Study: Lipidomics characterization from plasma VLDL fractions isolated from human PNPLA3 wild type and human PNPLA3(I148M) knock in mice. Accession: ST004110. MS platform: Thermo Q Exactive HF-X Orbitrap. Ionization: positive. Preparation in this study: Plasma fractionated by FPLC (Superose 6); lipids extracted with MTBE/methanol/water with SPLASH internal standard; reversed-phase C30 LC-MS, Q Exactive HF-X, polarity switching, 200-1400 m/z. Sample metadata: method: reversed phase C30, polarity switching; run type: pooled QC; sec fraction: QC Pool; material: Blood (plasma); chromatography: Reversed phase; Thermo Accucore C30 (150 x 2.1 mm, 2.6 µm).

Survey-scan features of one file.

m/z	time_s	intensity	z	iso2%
228.2319	932	2.0e5	-	-
1376.3740	933	3.1e5	-	-
226.9512	933	2.8e5	-	-
211.0921	933	2.9e5	-	-
709.6123	933	2.8e5	-	-
555.1760	933	2.1e5	-	-
579.5131	933	2.0e5	-	-
990.2966	933	3.1e5	-	-
773.5369	933	2.4e5	-	-
409.3714	933	2.2e5	-	-
532.4107	933	1.9e5	-	-
302.5576	934	5.1e5	-	-
744.6993	934	3.5e5	-	-
497.4237	934	3.3e5	-	-
272.1548	934	2.1e5	-	-
388.2533	934	2.0e5	-	-
644.4938	934	4.1e5	-	-
445.1193	934	3.6e5	-	-
816.7179	934	3.1e5	-	-
800.7241	934	2.7e5	-	-
1383.4000	934	2.6e5	1	-
807.6081	934	2.6e5	-	-
300.2012	934	2.2e5	-	-
483.4078	935	3.9e5	-	-
679.6350	935	2.4e5	-	-
452.3208	935	2.1e5	-	-
282.2787	935	1.9e5	-	-
908.3393	935	9.5e5	-	-
540.5344	935	4.3e5	-	-
205.0744	935	2.2e5	-	-
1395.3891	936	4.3e5	-	-
214.2517	936	3.1e5	-	-
399.2500	936	2.8e5	-	-
961.2644	936	3.3e5	-	-
774.7076	936	2.7e5	-	-
255.0659	937	3.7e5	-	-
453.3971	937	3.7e5	-	-
933.3239	937	3.2e5	-	-
506.5120	937	2.4e5	-	-
246.2424	937	2.3e5	-	-
